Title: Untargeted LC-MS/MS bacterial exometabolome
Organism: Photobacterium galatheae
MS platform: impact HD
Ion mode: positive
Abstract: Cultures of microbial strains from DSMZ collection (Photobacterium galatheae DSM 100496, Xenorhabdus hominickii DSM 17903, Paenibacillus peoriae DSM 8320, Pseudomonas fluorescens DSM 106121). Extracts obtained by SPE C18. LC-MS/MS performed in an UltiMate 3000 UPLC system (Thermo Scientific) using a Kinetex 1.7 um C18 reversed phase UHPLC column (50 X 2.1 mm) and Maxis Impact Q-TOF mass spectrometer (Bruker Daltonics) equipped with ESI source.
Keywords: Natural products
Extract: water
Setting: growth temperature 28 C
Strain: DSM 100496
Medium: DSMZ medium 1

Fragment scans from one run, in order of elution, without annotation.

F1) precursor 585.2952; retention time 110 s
585.300	100
189.059	33
541.305	31
308.192	11
542.311	11
183.093	8
558.015	8
223.096	7
352.188	6
141.066	6
197.099	6
169.106	4
187.082	4
155.048	3

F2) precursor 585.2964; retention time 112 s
585.295	100
189.059	43
541.305	33
308.192	13
223.096	10
542.306	10
155.048	7
558.019	7
183.096	6
141.065	6
256.113	5
284.120	5
266.168	5
181.066	4

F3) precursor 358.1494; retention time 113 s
197.101	100
86.049	83
83.997	38
134.007	29
115.994	21
163.042	19
104.990	16
141.067	15
211.081	14
198.103	13
129.027	10
141.029	9
87.991	8
169.067	8

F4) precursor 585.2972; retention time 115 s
585.298	100
189.059	36
541.307	29
308.194	9
542.311	8
223.097	6
141.067	6
183.094	5
284.118	4
155.047	4
152.046	4
171.046	4
558.014	4
190.063	4

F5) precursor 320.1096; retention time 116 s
188.042	100
146.024	80
159.058	44
130.026	18
144.044	18
175.055	15
203.056	15
170.027	14
132.044	12
189.048	10
120.041	9
91.007	9
245.063	8
158.049	7

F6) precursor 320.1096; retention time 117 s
188.042	100
159.060	52
146.025	43
175.057	35
130.027	29
132.043	22
143.009	18
189.044	18
203.053	17
158.048	14
170.028	14
144.045	12
160.063	11
169.044	11

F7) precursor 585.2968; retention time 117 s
585.297	100
189.058	30
541.307	24
542.310	7
308.193	6
155.049	5
190.062	5
229.096	5
558.017	4
86.048	4
543.308	4
180.048	4
266.166	4
198.096	4

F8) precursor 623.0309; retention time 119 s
623.032	100
540.003	83
477.984	30
558.014	29
475.987	17
393.961	14
455.980	13
415.965	10
413.966	10
331.939	10
541.004	8
351.946	7
289.924	5
457.977	4

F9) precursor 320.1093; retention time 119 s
188.044	100
146.025	69
159.059	65
130.027	33
175.054	27
245.071	20
203.054	19
132.042	19
158.051	18
144.045	17
170.029	16
91.010	15
118.024	13
70.012	13

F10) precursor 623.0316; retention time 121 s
623.031	100
540.003	85
477.985	29
558.014	29
475.987	19
455.981	17
393.961	16
415.963	13
413.969	12
331.940	10
541.006	10
351.947	7
289.927	5
457.977	5

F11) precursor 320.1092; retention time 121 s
188.042	100
146.026	73
159.058	52
130.027	49
203.055	42
175.056	38
144.046	17
245.071	17
170.027	17
132.044	16
120.041	13
189.044	13
205.071	11
169.045	10

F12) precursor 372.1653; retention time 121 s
197.101	100
148.027	45
83.997	39
86.048	36
130.012	35
129.027	26
102.012	19
198.106	13
149.025	11
147.079	10
141.030	7
134.006	7
147.041	7
120.041	7

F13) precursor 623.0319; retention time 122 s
623.031	100
540.003	83
558.015	30
477.983	29
475.989	16
455.980	15
393.961	15
413.968	11
415.963	11
541.007	10
331.939	7
351.948	5
457.977	4
353.942	4

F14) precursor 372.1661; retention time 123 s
197.101	100
86.049	50
83.996	50
130.013	42
129.028	35
148.025	35
102.011	26
198.106	20
134.007	15
169.105	10
110.029	9
130.048	9
149.029	7
211.084	7

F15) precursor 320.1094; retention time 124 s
188.041	100
146.025	49
159.058	47
130.028	41
175.057	32
157.042	19
132.043	18
83.996	17
158.027	14
142.029	12
144.046	12
158.050	12
170.032	11
274.099	11

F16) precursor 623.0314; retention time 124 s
623.032	100
540.003	86
477.983	32
558.014	31
475.988	18
455.981	17
393.962	15
413.968	12
415.964	11
541.007	9
331.940	9
351.946	6
289.925	6
353.942	5

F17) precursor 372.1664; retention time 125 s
197.101	100
130.011	58
148.025	52
86.048	46
83.997	34
102.010	31
129.029	25
134.008	15
120.041	13
129.065	11
84.032	11
198.105	10
130.047	9
149.025	7

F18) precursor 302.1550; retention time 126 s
197.101	100
86.050	91
130.048	48
147.077	45
84.033	30
260.177	29
231.038	28
129.064	25
203.041	17
185.024	16
201.096	14
158.011	12
83.996	12
129.027	11

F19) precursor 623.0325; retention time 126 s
623.032	100
540.003	78
558.013	31
477.983	30
475.988	15
393.961	13
455.980	12
413.967	11
415.964	10
541.008	8
351.947	8
331.940	7
457.973	4
478.982	4

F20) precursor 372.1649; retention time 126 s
197.101	100
86.048	62
148.027	59
129.027	50
83.996	35
102.010	25
129.064	16
130.011	15
149.032	14
198.102	14
169.100	9
141.030	8
116.946	8
147.077	8

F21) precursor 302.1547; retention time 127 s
86.049	100
197.102	96
83.997	49
130.048	45
260.178	35
147.077	33
84.033	22
231.037	21
129.028	19
129.062	19
198.106	18
141.032	16
201.097	15
185.027	14

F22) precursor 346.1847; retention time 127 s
201.097	100
247.108	63
86.049	56
132.064	40
72.029	32
197.101	19
129.027	17
136.037	17
120.025	12
156.069	12
215.080	12
202.101	12
195.013	11
185.066	11

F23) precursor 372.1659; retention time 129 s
197.101	100
148.024	45
83.997	44
130.011	43
86.049	42
129.027	31
102.010	16
149.024	9
84.032	9
225.104	8
261.125	8
181.064	8
110.031	8
129.066	7

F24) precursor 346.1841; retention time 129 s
247.106	100
201.096	76
132.064	61
86.049	38
155.083	27
136.039	20
120.039	18
72.030	15
163.049	14
195.008	12
156.070	11
197.102	10
202.097	10
115.048	8

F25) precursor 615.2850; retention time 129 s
247.089	100
615.290	43
240.112	22
369.165	22
129.065	20
248.093	13
351.156	12
209.066	11
286.123	7
258.126	7
147.080	6
466.223	6
222.099	6
150.024	6

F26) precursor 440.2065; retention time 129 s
169.102	100
266.095	83
337.173	81
70.013	40
183.046	25
127.046	21
169.030	19
120.041	18
238.098	16
267.096	16
197.097	15
155.049	15
156.042	14
173.062	14

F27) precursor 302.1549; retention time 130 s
86.049	100
197.101	65
130.048	37
147.078	32
83.997	32
84.032	25
260.175	23
129.063	20
185.025	20
231.039	13
129.027	9
225.101	9
201.096	9
203.038	8

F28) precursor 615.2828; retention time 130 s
247.090	100
615.290	28
369.165	20
240.111	18
129.063	16
248.094	15
209.066	11
150.024	9
351.151	8
197.101	6
181.068	6
222.102	5
286.122	5
370.169	4

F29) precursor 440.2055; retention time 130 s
169.102	100
266.096	77
337.174	58
70.013	37
272.141	19
183.047	16
169.030	14
238.096	14
127.048	13
267.098	10
319.047	9
338.180	8
155.050	7
187.041	7

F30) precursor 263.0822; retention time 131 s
175.057	100
91.008	89
130.027	75
157.043	59
120.040	43
203.055	41
158.027	38
132.007	20
147.056	14
245.070	13
103.012	10
159.056	9
131.032	9
146.023	8

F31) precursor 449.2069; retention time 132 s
449.208	100
405.215	75
249.102	63
258.136	54
120.041	49
141.066	41
96.036	37
346.165	29
152.047	27
302.129	22
153.068	20
166.055	20
199.081	20
203.092	20

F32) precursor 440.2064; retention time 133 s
169.102	100
266.094	91
337.171	54
70.013	44
169.029	17
183.047	17
238.096	16
272.141	12
197.100	11
267.097	11
130.012	11
338.179	10
155.048	9
170.105	9

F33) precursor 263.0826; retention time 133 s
175.056	100
157.043	81
91.008	78
130.027	67
158.027	58
132.007	43
203.055	43
120.040	33
147.058	18
98.930	11
245.071	11
131.031	9
159.031	8
103.010	8

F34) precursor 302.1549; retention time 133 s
86.049	100
197.102	46
130.027	45
260.175	36
130.048	33
147.078	32
129.064	31
144.065	25
84.032	23
231.036	22
83.994	16
87.992	16
128.069	15
132.067	14

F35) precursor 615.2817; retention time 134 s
247.090	100
615.284	28
369.166	22
248.093	15
129.063	15
240.113	14
351.153	12
150.023	11
209.066	7
222.099	6
249.087	5
466.224	5
181.069	5
286.123	4

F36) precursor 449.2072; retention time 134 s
449.207	100
405.216	76
249.102	70
141.066	51
258.136	39
346.163	35
203.091	28
153.069	26
152.048	25
183.095	22
96.035	21
302.130	19
199.082	18
406.220	16

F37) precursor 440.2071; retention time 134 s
169.102	100
266.094	74
70.013	56
337.172	47
183.048	24
169.029	22
238.097	19
197.103	17
170.106	17
120.040	13
141.029	13
173.059	13
338.173	12
187.078	10

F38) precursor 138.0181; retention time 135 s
92.003	100
120.004	84
64.985	20
93.008	7
121.008	5
98.931	4
110.017	3

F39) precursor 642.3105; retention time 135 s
217.094	100
341.169	90
169.102	84
270.088	79
426.189	70
274.120	66
642.314	57
155.048	54
398.195	50
470.253	43
369.166	38
127.048	33
323.156	31
256.109	30

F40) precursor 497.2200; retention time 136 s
136.039	100
279.079	56
201.097	52
229.095	23
86.049	15
364.175	11
127.048	9
137.042	9
155.048	8
181.068	8
280.082	8
262.051	8
183.084	6
233.069	6

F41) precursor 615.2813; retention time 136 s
247.089	100
615.284	33
369.167	22
248.092	15
148.026	14
129.064	13
240.113	12
150.024	11
351.153	10
197.101	9
189.059	9
209.065	7
286.125	6
318.113	6

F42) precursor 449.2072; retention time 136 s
449.207	100
249.102	79
405.216	65
258.137	50
120.041	39
141.067	34
346.162	34
197.101	26
203.091	24
159.059	20
166.061	18
187.077	18
199.081	18
183.094	17

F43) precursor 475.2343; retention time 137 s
217.056	100
245.055	99
215.077	62
243.113	34
102.012	32
316.135	30
197.102	25
376.158	23
72.029	21
132.065	21
344.135	17
130.012	17
127.047	16
86.049	16

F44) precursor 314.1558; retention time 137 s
149.025	100
197.100	92
86.049	79
83.997	49
104.991	41
129.027	38
198.104	13
150.028	11
129.066	10
152.074	8
169.102	8
70.014	7
130.029	7
110.031	7

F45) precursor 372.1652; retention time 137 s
197.102	100
83.996	63
86.049	61
148.026	56
130.012	42
102.011	36
129.028	13
198.104	10
141.029	7
225.100	7
130.048	6
261.130	5
149.029	5
84.032	5

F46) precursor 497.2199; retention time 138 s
136.039	100
201.097	53
279.080	47
229.095	27
86.049	15
155.048	15
262.050	11
137.042	10
127.047	10
183.084	8
364.177	8
280.083	8
129.065	7
181.067	7

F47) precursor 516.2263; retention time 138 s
173.061	100
231.039	19
86.049	14
174.065	11
203.039	9
185.027	7
70.013	7
158.012	5
405.164	4
298.121	4
189.058	4
286.156	4
232.041	4

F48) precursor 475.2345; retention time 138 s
217.056	100
245.054	63
215.077	57
201.097	53
86.048	49
197.101	34
155.047	33
102.011	32
173.059	31
243.113	29
132.064	29
187.079	23
148.025	22
130.012	20

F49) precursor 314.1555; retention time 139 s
149.025	100
197.102	62
83.996	44
104.990	39
86.049	32
129.027	27
110.029	12
130.027	10
84.031	7
87.052	7
90.009	6
70.014	6
98.930	6
169.100	6

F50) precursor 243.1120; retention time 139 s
83.996	100
86.049	73
197.101	19
129.027	13
98.931	12
132.064	10
116.945	6
84.999	4
134.960	4
169.103	3
185.965	3
198.105	3

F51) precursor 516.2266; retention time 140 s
173.061	100
231.038	13
86.048	11
174.065	8
70.013	8
185.027	7
155.048	6
203.040	6
189.059	5
405.166	4
197.100	4
129.063	4
286.159	3
229.095	3

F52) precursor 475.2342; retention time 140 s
217.057	100
201.096	82
378.118	60
245.054	58
86.050	55
215.077	52
229.094	51
187.080	48
237.098	40
102.011	35
215.114	35
72.030	31
243.112	25
83.995	25

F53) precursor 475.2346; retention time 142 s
378.116	100
215.115	55
201.096	49
237.097	44
187.080	43
217.057	26
155.048	26
263.045	26
86.049	21
244.109	20
245.056	20
281.056	19
235.046	14
148.027	14

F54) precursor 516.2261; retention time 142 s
173.061	100
231.037	22
215.114	18
155.047	15
86.048	14
70.014	13
197.102	12
127.049	12
405.165	12
102.011	10
229.096	9
203.039	9
189.057	8
174.065	8

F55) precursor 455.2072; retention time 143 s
215.114	100
70.013	16
216.117	13
167.050	8
195.049	8
169.102	7
83.996	6
213.062	6
241.060	4
102.012	3

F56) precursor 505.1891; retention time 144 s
231.074	100
247.087	19
136.039	17
232.077	13
70.013	11
215.114	8
213.061	4
248.089	4
241.042	4
86.049	3

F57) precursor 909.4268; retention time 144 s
215.114	100
455.208	42
216.117	13
456.210	10
338.121	5

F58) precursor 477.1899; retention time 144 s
477.190	100
378.116	77
237.099	46
215.114	38
201.096	23
263.045	22
281.057	19
86.049	17
379.119	16
215.077	16
235.045	13
148.025	12
217.057	12
120.041	10

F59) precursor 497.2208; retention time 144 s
136.039	100
201.096	61
279.080	48
155.048	28
229.096	27
215.114	23
230.091	23
127.048	23
435.156	22
86.049	18
137.043	17
262.052	12
231.071	12
364.174	9

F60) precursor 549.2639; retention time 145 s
226.095	100
209.066	96
181.068	66
115.046	48
198.097	34
341.168	31
324.142	23
323.157	19
306.129	18
70.013	13
227.099	13
210.068	12
406.200	11
342.171	8

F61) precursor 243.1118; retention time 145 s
83.996	100
86.049	69
98.931	20
197.100	19
116.947	18
134.959	14
132.062	11
200.990	7
198.107	6
152.975	6
157.979	6
129.028	5
87.055	5
167.952	4

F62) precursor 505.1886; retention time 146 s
231.075	100
136.039	21
247.087	16
70.013	16
232.077	9
86.048	8
201.096	8
120.042	7
215.112	6
102.011	6
199.080	5
213.063	5
265.095	5
129.063	5

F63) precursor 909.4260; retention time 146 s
215.114	100
455.208	40
216.117	12
456.209	10
341.169	8
226.095	7
549.265	7
338.121	7
434.195	4
477.187	4
231.074	3
571.251	3

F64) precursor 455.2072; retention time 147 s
215.114	100
70.013	22
216.117	12
167.051	9
169.102	9
83.996	8
195.049	7
127.048	7
213.062	7
102.012	6
187.079	6
155.048	5
241.060	4
183.083	4

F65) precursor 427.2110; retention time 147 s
215.113	100
187.079	28
70.014	22
153.069	22
169.102	22
197.101	22
86.049	18
83.996	14
140.036	14
181.068	13
216.117	12
185.064	10
270.123	10
243.112	9

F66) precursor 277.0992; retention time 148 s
120.041	100
83.997	18
231.091	11
121.044	9
186.061	9
98.930	9
116.945	7
103.010	5
91.009	4
156.048	4
134.962	3

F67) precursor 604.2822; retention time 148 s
344.132	100
316.136	71
86.049	63
604.281	58
201.095	42
229.095	40
261.124	38
231.038	37
491.196	36
429.224	35
243.111	27
155.047	23
298.125	23
457.221	21

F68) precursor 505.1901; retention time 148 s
265.096	100
231.074	33
120.041	17
243.112	17
136.039	15
86.049	13
132.065	12
197.102	11
505.194	10
83.996	9
70.014	9
215.114	8
201.095	8
127.049	7

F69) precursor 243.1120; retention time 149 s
83.996	100
86.049	66
132.064	21
197.102	8
85.000	4
98.931	3
87.053	3

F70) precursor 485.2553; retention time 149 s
243.112	100
197.101	100
132.064	73
86.049	24
244.115	15
198.104	11
83.996	10
225.099	8
133.068	6

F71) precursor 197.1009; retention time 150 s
150.934	100
98.931	63
132.920	44
72.886	28
116.947	27
83.997	23
70.906	18
173.953	18
108.915	16
134.958	14
90.901	12
88.919	12
168.947	11
152.973	8

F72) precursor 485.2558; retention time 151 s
197.101	100
243.112	96
132.064	74
86.049	31
83.996	14
244.115	13
198.104	12
155.047	6
225.101	6
133.067	5
229.094	4
201.095	4
187.078	4
129.063	4

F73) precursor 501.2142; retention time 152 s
197.101	100
102.011	62
259.072	61
148.025	49
241.060	44
83.996	43
130.012	38
86.049	30
155.047	24
231.074	21
225.099	19
198.104	17
127.049	14
213.062	13

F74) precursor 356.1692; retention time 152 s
132.028	100
86.049	45
197.100	31
86.013	23
83.997	21
180.083	21
226.095	16
129.065	11
120.039	11
156.045	11
116.029	10
209.030	8
181.029	8
110.030	8

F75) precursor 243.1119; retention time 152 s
83.996	100
86.049	69
132.064	19
98.931	13
197.102	9
116.945	7
84.999	3
227.061	3

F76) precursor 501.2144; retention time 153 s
197.101	100
241.061	60
102.011	60
259.072	48
148.026	45
120.041	43
155.049	39
130.012	39
136.039	34
83.996	34
231.074	31
86.048	31
225.099	30
127.048	27

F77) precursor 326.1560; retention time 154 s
183.083	100
116.030	86
83.997	22
72.030	18
138.055	10
70.013	10
155.084	9
120.040	8
184.088	8
118.047	7
86.048	7
136.040	7
110.030	5
241.020	4

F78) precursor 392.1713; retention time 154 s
120.041	100
181.067	82
136.039	80
263.120	43
70.014	40
209.067	36
83.997	35
116.030	33
165.022	26
166.055	24
183.084	22
245.091	17
231.089	17
209.029	16

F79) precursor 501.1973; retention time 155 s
136.039	100
235.085	57
120.041	56
279.079	29
223.083	18
263.083	14
197.100	11
137.043	10
236.088	9
338.121	9
251.082	8
102.011	8
155.048	8
86.048	7

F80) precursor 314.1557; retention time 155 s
149.025	100
155.047	57
104.991	36
86.048	27
110.029	26
83.996	25
176.026	24
132.063	22
156.044	17
150.030	11
120.041	11
197.072	7
127.047	7
295.082	7

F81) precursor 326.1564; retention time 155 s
116.030	100
183.084	95
72.030	46
83.997	27
155.085	17
138.055	16
118.047	16
70.014	15
146.023	14
136.039	13
174.024	12
195.007	12
120.040	11
110.031	10

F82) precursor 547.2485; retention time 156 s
187.078	100
159.059	86
229.131	57
86.050	44
547.249	44
235.085	42
229.095	41
170.028	41
244.072	37
120.041	35
302.098	34
285.070	31
83.996	30
133.024	30

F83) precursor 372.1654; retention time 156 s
83.996	100
86.049	66
167.049	58
132.065	56
102.011	45
195.049	38
197.101	36
213.062	28
243.111	25
129.028	20
241.060	9
168.054	6
198.106	4
129.064	4

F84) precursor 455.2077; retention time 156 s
181.068	100
183.083	56
209.067	48
229.095	44
102.011	30
83.997	23
70.013	22
118.046	16
227.078	13
182.071	13
338.122	12
199.079	10
230.097	8
210.070	8

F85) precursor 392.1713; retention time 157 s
120.041	100
181.068	66
70.013	34
136.039	34
83.998	30
263.120	26
132.027	26
209.068	24
148.989	23
166.055	22
281.057	16
245.091	16
102.011	14
129.065	13

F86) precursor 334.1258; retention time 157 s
149.025	100
120.041	63
104.991	26
231.089	12
83.996	9
150.028	8
169.029	8
186.063	7
121.045	6
127.011	3
110.030	3

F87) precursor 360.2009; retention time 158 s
201.096	100
86.049	84
247.107	80
167.050	46
132.064	43
116.031	25
229.094	22
155.084	20
180.084	19
83.997	17
226.097	15
104.990	15
163.043	15
202.100	15

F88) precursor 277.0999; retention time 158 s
120.041	100
83.996	16
166.055	13
121.044	7
186.062	4
98.931	4
231.090	3
116.945	3
103.011	3

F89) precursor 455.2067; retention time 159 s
181.068	100
183.083	60
209.066	53
229.094	40
120.041	39
102.011	36
86.050	36
70.014	31
227.079	23
116.030	21
333.061	20
83.996	18
166.054	17
199.080	16

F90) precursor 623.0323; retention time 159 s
623.032	100
540.004	87
477.984	30
558.014	30
455.982	17
393.960	15
475.988	15
413.967	11
415.965	11
331.940	7
541.009	7
351.947	7
187.077	6
353.941	6

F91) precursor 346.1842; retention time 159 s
187.079	100
120.041	70
72.029	43
86.049	40
333.063	24
141.066	23
83.996	20
110.028	19
166.054	18
170.049	17
129.066	16
231.090	14
197.063	12
121.045	12
